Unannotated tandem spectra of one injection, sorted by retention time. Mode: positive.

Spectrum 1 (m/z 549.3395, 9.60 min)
(137.0578,23)
(183.0634,33)
(184.0736,29)
(248.1326,19)
(265.0653,20)
(378.1877,23)
(489.3143,41)
(546.3702,18)
(547.3770,40)
(549.3412,100)

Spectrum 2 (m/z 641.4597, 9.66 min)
(207.1399,51)
(234.1470,79)
(260.1282,43)
(262.1403,54)
(280.1522,83)
(320.1432,40)
(477.3177,100)
(478.3170,35)
(639.4018,40)
(639.4332,57)

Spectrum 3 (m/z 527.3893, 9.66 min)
(219.1757,11)
(223.1161,10)
(241.1030,11)
(270.3144,10)
(367.2818,10)
(386.1322,13)
(397.2029,11)
(471.3818,10)
(525.2877,22)
(527.3914,100)

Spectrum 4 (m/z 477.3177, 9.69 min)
(139.0135,10)
(153.0562,45)
(193.0439,17)
(243.1953,16)
(311.2888,18)
(365.1938,37)
(405.4187,10)
(414.1996,11)
(475.3187,11)
(477.3161,100)

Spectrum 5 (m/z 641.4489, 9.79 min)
(278.1320,12)
(317.1835,15)
(335.1955,19)
(413.2661,15)
(417.2982,14)
(477.3185,100)
(478.3208,31)
(479.3270,12)
(584.3861,13)
(641.4437,59)

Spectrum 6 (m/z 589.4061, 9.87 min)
(164.1724,8)
(182.1937,7)
(199.1301,100)
(200.1332,17)
(266.2539,7)
(286.1407,16)
(310.3095,11)
(360.2173,8)
(413.2597,19)
(414.2618,10)

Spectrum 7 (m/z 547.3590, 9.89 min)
(157.0824,100)
(158.0831,26)
(159.0853,28)
(175.1096,17)
(248.1211,18)
(266.1440,25)
(301.1356,23)
(413.2632,97)
(414.2708,31)
(545.3704,20)

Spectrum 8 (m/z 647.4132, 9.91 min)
(188.0608,15)
(235.1347,34)
(263.1311,30)
(281.1367,54)
(413.2650,29)
(486.3602,22)
(535.2863,27)
(587.3890,18)
(645.4467,35)
(647.4167,100)

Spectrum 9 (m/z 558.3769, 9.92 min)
(188.1099,21)
(221.0461,17)
(234.1131,23)
(386.2358,31)
(446.2514,45)
(498.3561,58)
(499.3431,25)
(500.3689,20)
(515.3196,19)
(558.3715,100)

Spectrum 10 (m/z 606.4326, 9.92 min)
(215.1265,26)
(235.1324,36)
(258.1481,74)
(276.1587,31)
(322.1626,29)
(336.1777,28)
(364.1768,34)
(382.1901,44)
(434.2879,33)
(606.4354,100)

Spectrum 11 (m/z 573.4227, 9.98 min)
(177.0861,11)
(247.1041,22)
(248.0905,20)
(331.2379,30)
(348.1431,13)
(359.2274,24)
(461.2971,23)
(462.3011,15)
(571.4155,11)
(573.4221,100)

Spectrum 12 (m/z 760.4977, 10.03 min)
(237.2665,16)
(259.2909,15)
(263.0948,14)
(268.8233,14)
(293.1696,30)
(320.1501,20)
(340.1808,15)
(756.5856,15)
(758.4857,26)
(760.4992,100)

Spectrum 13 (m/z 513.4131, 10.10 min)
(159.1008,3)
(283.2560,6)
(326.8548,4)
(335.2169,4)
(371.1563,6)
(457.2814,4)
(457.2961,5)
(511.2891,4)
(511.3340,4)
(513.4122,100)

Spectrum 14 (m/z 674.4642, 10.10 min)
(168.0495,23)
(175.0768,26)
(219.0633,31)
(237.0762,31)
(560.3178,24)
(562.3292,25)
(617.4162,23)
(632.4258,28)
(672.4366,40)
(674.4611,100)

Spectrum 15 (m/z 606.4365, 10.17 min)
(276.1599,40)
(304.1523,22)
(322.1645,100)
(323.1688,26)
(388.2949,11)
(434.2899,34)
(435.2932,19)
(603.4059,16)
(604.4749,10)
(606.4331,17)

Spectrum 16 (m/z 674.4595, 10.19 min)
(170.0497,13)
(237.0737,13)
(294.1338,64)
(295.1288,13)
(335.2209,48)
(391.2819,19)
(421.2542,30)
(562.3364,14)
(614.4348,12)
(674.4564,100)

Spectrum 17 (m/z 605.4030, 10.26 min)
(191.1433,16)
(234.0871,13)
(278.1891,20)
(322.1657,40)
(421.2586,17)
(423.2517,12)
(493.2777,32)
(495.2969,15)
(603.4091,56)
(605.4055,100)

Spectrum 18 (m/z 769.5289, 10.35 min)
(260.1632,23)
(334.1638,26)
(350.1696,19)
(390.2006,20)
(407.2165,25)
(421.2531,56)
(477.3188,18)
(478.3276,24)
(712.4622,28)
(769.5273,100)

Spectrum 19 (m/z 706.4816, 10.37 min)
(181.1220,20)
(233.1735,20)
(272.0919,21)
(351.2200,20)
(506.3515,22)
(646.4636,27)
(647.4760,28)
(703.5017,23)
(704.4565,27)
(706.4855,100)

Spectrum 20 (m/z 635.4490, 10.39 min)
(157.0813,11)
(371.1555,10)
(467.1976,11)
(476.3027,11)
(521.3123,21)
(523.3273,29)
(524.3136,11)
(559.2552,10)
(633.4332,51)
(635.4448,100)

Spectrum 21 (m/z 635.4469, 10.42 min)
(157.0829,9)
(356.1815,7)
(409.1744,11)
(415.2195,7)
(419.2323,11)
(521.3121,17)
(522.3063,9)
(523.3256,15)
(633.4362,46)
(635.4471,100)

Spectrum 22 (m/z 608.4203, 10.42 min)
(225.0759,46)
(239.0519,29)
(350.1965,30)
(371.1616,33)
(434.2630,28)
(493.2748,41)
(495.2935,69)
(605.3968,85)
(606.4028,67)
(608.4207,100)

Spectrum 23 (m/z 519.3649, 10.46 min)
(95.0876,12)
(127.0772,12)
(184.8848,12)
(363.1713,13)
(407.2372,37)
(408.2341,17)
(436.9796,12)
(516.3545,16)
(517.2924,14)
(519.3647,100)

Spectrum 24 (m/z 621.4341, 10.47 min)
(146.0597,17)
(259.1823,19)
(279.1587,17)
(292.1810,23)
(309.2712,20)
(322.2417,17)
(619.2986,25)
(619.3679,95)
(619.4160,60)
(621.4259,100)

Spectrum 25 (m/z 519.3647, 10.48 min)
(307.1070,11)
(407.2433,46)
(423.8887,11)
(444.7509,10)
(448.2963,11)
(473.1707,10)
(516.3568,26)
(516.3912,11)
(517.4241,11)
(519.3629,100)

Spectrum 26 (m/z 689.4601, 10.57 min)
(117.0896,10)
(309.1335,19)
(352.8399,10)
(371.1626,14)
(496.3233,10)
(551.5075,14)
(686.4466,15)
(687.4435,11)
(687.4783,10)
(689.4591,100)

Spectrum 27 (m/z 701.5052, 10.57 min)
(99.0827,14)
(117.0963,8)
(303.1732,6)
(590.8639,7)
(622.8245,8)
(645.4256,7)
(697.5335,6)
(698.9655,7)
(699.4668,11)
(701.5070,100)

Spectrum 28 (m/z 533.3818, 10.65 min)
(176.0701,16)
(282.2793,100)
(301.2212,15)
(310.3075,17)
(371.1629,15)
(473.3758,20)
(530.3474,18)
(531.3166,16)
(531.4331,16)
(533.3823,32)

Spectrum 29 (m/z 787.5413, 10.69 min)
(87.0402,20)
(200.1199,27)
(560.5191,29)
(706.5409,25)
(707.5347,18)
(784.1898,20)
(784.5038,20)
(785.5132,77)
(786.0251,43)
(787.5443,100)

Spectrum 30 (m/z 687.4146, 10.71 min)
(133.0872,14)
(153.0852,14)
(229.1399,14)
(337.0981,14)
(345.1335,18)
(375.1375,15)
(573.8759,15)
(684.4521,17)
(685.4275,64)
(687.4166,100)

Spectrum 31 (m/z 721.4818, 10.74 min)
(179.1026,26)
(265.0665,22)
(267.0845,25)
(285.0944,27)
(545.0452,20)
(577.5152,20)
(578.5247,26)
(718.5504,21)
(719.4680,86)
(721.4843,100)

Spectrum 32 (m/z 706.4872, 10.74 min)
(106.0992,17)
(115.1145,17)
(370.3131,17)
(370.7417,17)
(438.2920,24)
(551.3473,20)
(647.4869,22)
(702.5097,24)
(703.4407,16)
(706.4794,100)

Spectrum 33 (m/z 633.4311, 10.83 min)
(147.0433,11)
(226.9515,16)
(308.1452,12)
(410.1794,16)
(431.2660,12)
(521.3064,36)
(522.3098,16)
(544.8954,11)
(631.3832,13)
(633.4276,100)

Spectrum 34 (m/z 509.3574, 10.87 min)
(118.0830,8)
(184.8848,8)
(190.9886,7)
(285.1095,19)
(395.0148,8)
(397.2337,39)
(421.2360,8)
(441.3066,9)
(507.3238,8)
(509.3605,100)

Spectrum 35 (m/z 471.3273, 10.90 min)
(176.0580,16)
(177.0962,15)
(184.8890,14)
(297.3462,16)
(324.3126,15)
(403.3459,16)
(425.3203,16)
(429.2733,15)
(469.3762,26)
(471.3293,100)

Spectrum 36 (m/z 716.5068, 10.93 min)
(115.0715,13)
(120.9646,14)
(160.0339,15)
(164.0091,24)
(265.2578,15)
(279.1505,17)
(335.2161,17)
(577.5195,52)
(578.5167,31)
(716.5076,100)

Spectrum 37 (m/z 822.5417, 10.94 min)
(187.1641,34)
(265.0999,35)
(283.1184,41)
(284.1170,34)
(761.5038,33)
(763.4985,33)
(819.5125,65)
(819.5817,43)
(820.5425,100)
(822.5394,97)

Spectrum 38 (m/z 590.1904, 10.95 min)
(80.9663,9)
(141.0338,8)
(226.1714,9)
(272.2329,8)
(429.3740,9)
(431.9384,8)
(587.6171,13)
(587.6711,100)
(588.6783,58)
(590.1884,15)

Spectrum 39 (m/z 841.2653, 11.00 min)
(87.0655,61)
(157.1580,39)
(175.1693,38)
(200.1676,36)
(203.1744,82)
(215.1874,39)
(229.1953,100)
(258.2224,54)
(838.8090,72)
(841.2698,81)

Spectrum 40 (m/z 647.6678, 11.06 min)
(165.1129,11)
(193.1152,12)
(211.1329,34)
(229.1480,25)
(230.1549,11)
(286.2414,16)
(535.5120,13)
(536.5192,13)
(587.6306,13)
(647.6665,100)

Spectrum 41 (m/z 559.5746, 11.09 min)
(187.0164,14)
(210.0722,12)
(241.0337,13)
(302.1679,13)
(403.2599,12)
(473.0620,13)
(511.3701,14)
(515.3796,12)
(557.4858,33)
(559.5770,100)

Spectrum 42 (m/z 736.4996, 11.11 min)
(193.0833,24)
(237.0743,37)
(238.0761,33)
(239.0909,100)
(257.0984,36)
(258.1017,24)
(675.4768,35)
(733.4761,57)
(734.4997,31)
(736.5013,94)

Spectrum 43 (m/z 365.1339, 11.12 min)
(162.0520,97)
(203.2334,74)
(238.2524,81)
(284.2921,100)
(312.3290,88)
(349.3329,79)
(349.6711,86)
(363.1587,78)
(363.3178,100)
(365.1334,74)

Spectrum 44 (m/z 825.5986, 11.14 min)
(284.1162,46)
(332.1530,88)
(334.1647,83)
(352.1779,69)
(477.3181,96)
(478.3171,48)
(486.3589,75)
(822.5488,55)
(823.6638,59)
(825.6013,100)

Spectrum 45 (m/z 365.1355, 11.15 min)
(131.0838,92)
(158.9753,79)
(171.9502,82)
(181.1922,89)
(183.1832,69)
(184.8862,63)
(252.8654,72)
(260.0953,66)
(319.2228,70)
(362.8920,100)

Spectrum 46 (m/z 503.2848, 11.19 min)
(137.0591,14)
(176.0700,15)
(177.0209,18)
(242.1856,14)
(310.2899,18)
(399.2394,15)
(451.8191,14)
(457.2823,45)
(501.3763,22)
(503.2794,100)

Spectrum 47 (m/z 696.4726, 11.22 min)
(117.0937,76)
(173.1580,56)
(319.2174,92)
(323.0898,57)
(419.4423,61)
(514.8937,56)
(677.4396,100)
(678.4380,61)
(693.4374,81)
(693.5168,62)

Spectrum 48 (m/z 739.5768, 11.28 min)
(164.0073,24)
(269.0971,33)
(308.1492,100)
(309.1575,24)
(438.2734,24)
(458.2483,22)
(682.5421,22)
(684.5132,37)
(735.4673,25)
(736.4811,27)

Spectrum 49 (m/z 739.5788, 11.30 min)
(164.0096,17)
(262.1513,15)
(306.1290,21)
(308.1494,100)
(309.1539,24)
(391.2775,22)
(497.2693,17)
(684.5176,16)
(735.4791,23)
(736.4407,18)

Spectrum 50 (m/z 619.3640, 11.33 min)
(85.0633,17)
(183.0666,15)
(260.1581,16)
(485.3447,16)
(573.3664,17)
(617.4153,18)
(617.4435,21)
(617.5393,16)
(617.5975,16)
(619.3660,100)

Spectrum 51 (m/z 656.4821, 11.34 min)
(176.0676,39)
(226.9568,39)
(288.2270,71)
(293.1610,36)
(315.1886,37)
(319.1715,43)
(495.4267,35)
(544.3649,65)
(654.3317,39)
(656.4885,100)

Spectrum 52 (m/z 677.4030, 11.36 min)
(87.0472,19)
(242.8426,15)
(286.9758,16)
(539.0115,16)
(596.3708,16)
(607.3976,20)
(615.4641,20)
(627.3571,15)
(674.5644,15)
(677.4002,100)

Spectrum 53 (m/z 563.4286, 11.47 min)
(226.9455,23)
(310.3140,29)
(451.3115,32)
(515.3163,22)
(516.3525,19)
(560.5259,44)
(561.3235,72)
(561.4017,42)
(561.4821,21)
(563.4270,100)

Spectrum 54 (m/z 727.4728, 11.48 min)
(264.1210,26)
(273.1952,19)
(658.4926,35)
(662.4724,25)
(666.5275,24)
(685.4362,100)
(685.5174,23)
(686.4465,40)
(687.4556,24)
(727.4630,82)

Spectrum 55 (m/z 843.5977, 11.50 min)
(87.0464,34)
(226.9547,20)
(236.1808,22)
(318.8780,22)
(416.9800,21)
(761.6017,21)
(762.6047,23)
(784.5871,35)
(839.6010,43)
(843.6043,100)

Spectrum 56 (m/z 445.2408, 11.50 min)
(107.9658,34)
(158.9622,25)
(181.9474,25)
(341.1909,30)
(342.1946,26)
(344.0194,28)
(378.0814,32)
(399.2314,66)
(443.3047,35)
(445.2384,100)

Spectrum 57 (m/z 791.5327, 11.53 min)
(99.0852,58)
(115.0763,60)
(157.1254,67)
(158.1267,72)
(206.1411,57)
(235.1555,61)
(264.1859,74)
(409.2870,59)
(627.0135,61)
(791.5310,100)

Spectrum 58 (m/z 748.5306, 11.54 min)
(542.9500,12)
(666.5367,15)
(667.5312,14)
(672.4177,14)
(688.5080,53)
(689.5074,18)
(690.5180,13)
(744.5413,18)
(745.5527,25)
(748.5311,100)

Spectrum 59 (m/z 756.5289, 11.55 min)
(132.1029,18)
(225.0837,26)
(243.9515,20)
(274.1490,28)
(311.0178,17)
(320.1504,24)
(513.2630,18)
(570.3053,19)
(696.5093,18)
(756.5306,100)

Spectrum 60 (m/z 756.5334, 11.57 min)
(206.1382,13)
(228.8153,14)
(248.1645,15)
(323.0985,20)
(336.8724,14)
(356.2009,14)
(373.1461,14)
(753.5582,14)
(754.5868,17)
(756.5374,100)

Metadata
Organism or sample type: Pseudomonas aeruginosa
Instrument: maXis
Preparation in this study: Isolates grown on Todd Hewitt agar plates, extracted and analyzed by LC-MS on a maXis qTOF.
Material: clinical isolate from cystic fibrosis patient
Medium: Todd Hewitt agar
Data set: CF Strains Todd Hewitt Agar
Accession: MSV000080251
